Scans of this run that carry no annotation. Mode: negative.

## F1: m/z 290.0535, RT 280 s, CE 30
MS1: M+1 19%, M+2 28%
46.9968   39; 59.0147   54; 61.9853   100; 148.0368   69

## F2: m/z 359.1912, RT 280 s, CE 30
59.0138   37; 130.0858   5; 156.9816   8; 157.0362   5; 173.0076   33; 201.0242   34; 217.0020   100

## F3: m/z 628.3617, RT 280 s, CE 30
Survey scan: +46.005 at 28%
584.3207   9; 584.3461   1; 628.3618   100

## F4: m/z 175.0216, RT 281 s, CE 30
59.0137   100; 114.9724   9

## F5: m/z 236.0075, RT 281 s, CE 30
61.9885   100; 79.9571   17; 154.0204   40; 162.9555   33

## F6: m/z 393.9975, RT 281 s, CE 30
61.9878   11; 94.9845   34; 154.0154   100; 234.9582   11; 235.9986   48; 236.0058   32; 236.0123   48; 251.9862   17; 252.0134   33

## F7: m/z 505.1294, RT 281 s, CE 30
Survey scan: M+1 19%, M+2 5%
154.0173   100

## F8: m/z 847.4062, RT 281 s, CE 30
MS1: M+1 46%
559.1857   19; 577.1782   4; 787.3930   100; 787.4398   15

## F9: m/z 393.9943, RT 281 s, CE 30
154.0146   25; 236.0070   61; 251.9847   100; 367.2498   7; 393.9922   14

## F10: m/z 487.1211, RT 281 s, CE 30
154.0177   100

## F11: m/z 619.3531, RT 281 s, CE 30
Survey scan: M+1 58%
297.1844   9; 575.2699   3; 619.3550   100

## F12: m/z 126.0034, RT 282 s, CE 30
81.9514   100

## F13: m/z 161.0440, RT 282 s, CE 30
59.0131   100

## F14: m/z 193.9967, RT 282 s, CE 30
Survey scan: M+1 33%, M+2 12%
94.9803   100; 108.0462   53

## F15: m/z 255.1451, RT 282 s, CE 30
184.1413   100

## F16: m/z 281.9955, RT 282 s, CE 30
124.0068   100; 154.0128   42

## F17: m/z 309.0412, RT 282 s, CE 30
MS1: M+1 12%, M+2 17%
154.0170   100

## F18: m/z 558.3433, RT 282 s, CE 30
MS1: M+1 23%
528.3387   100; 558.3381   98

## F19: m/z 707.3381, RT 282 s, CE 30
154.0136   47; 707.3318   100

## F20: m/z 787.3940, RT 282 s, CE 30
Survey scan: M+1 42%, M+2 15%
577.1818   100

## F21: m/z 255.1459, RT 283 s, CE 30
87.0559   15; 157.1014   100; 184.1465   65

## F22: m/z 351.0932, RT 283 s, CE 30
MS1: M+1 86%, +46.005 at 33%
59.0125   25; 308.0899   100

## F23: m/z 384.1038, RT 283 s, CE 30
154.0174   18; 220.0796   63; 333.9042   17; 340.1096   100

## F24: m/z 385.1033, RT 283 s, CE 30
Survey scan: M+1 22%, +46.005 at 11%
221.0722   35; 251.0874   25; 281.0945   59; 341.1115   100; 341.1295   21; 341.1862   4

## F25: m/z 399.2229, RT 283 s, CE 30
89.0230   6; 114.0549   100; 148.0033   39; 272.9573   11; 355.2740   12

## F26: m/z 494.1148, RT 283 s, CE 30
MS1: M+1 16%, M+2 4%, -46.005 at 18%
154.0184   100

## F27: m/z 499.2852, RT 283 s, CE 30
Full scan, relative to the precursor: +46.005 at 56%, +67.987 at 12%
154.0214   5; 499.2849   100

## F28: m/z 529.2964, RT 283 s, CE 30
124.0096   19; 144.0758   3; 154.0140   22; 485.2617   29; 485.2750   69; 529.3014   100

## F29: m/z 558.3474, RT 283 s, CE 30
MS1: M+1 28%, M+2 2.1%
528.3223   43; 528.3409   88; 540.3329   10; 558.3518   100

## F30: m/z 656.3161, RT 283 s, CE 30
501.2721   36; 558.3473   100; 629.2885   27

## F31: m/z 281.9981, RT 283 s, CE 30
61.9866   47; 124.0067   100; 154.0232   93

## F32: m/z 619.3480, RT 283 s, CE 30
592.3324   17; 619.3519   100

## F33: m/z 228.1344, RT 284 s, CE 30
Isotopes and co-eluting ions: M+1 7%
82.0320   100

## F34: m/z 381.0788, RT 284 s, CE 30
59.0136   17; 72.9920   100; 201.0173   16; 230.9539   68

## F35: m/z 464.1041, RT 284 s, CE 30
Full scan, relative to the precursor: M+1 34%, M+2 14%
124.0081   100; 266.1517   14

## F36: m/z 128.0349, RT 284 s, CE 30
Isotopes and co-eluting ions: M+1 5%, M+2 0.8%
52.0195   30; 82.0276   15; 128.0334   100

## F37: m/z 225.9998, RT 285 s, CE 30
59.0120   74; 99.9949   97; 107.0014   100; 128.0297   44; 137.0751   23

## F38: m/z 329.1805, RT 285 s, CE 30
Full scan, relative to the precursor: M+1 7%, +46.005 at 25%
87.0590   91; 88.0407   91; 157.1291   81; 239.1484   100

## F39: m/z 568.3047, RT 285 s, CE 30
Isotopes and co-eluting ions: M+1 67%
480.2635   7; 494.3519   8; 568.3113   100

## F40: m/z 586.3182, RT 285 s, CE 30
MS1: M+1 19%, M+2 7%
542.2952   100; 586.3194   100

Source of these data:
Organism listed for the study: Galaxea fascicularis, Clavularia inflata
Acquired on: ABI Sciex 6600 TripleTOF
Treatment: control (27 °C)
Method: HILIC, negative mode
Time: 72 h
Material: whole coral holobiont
Sample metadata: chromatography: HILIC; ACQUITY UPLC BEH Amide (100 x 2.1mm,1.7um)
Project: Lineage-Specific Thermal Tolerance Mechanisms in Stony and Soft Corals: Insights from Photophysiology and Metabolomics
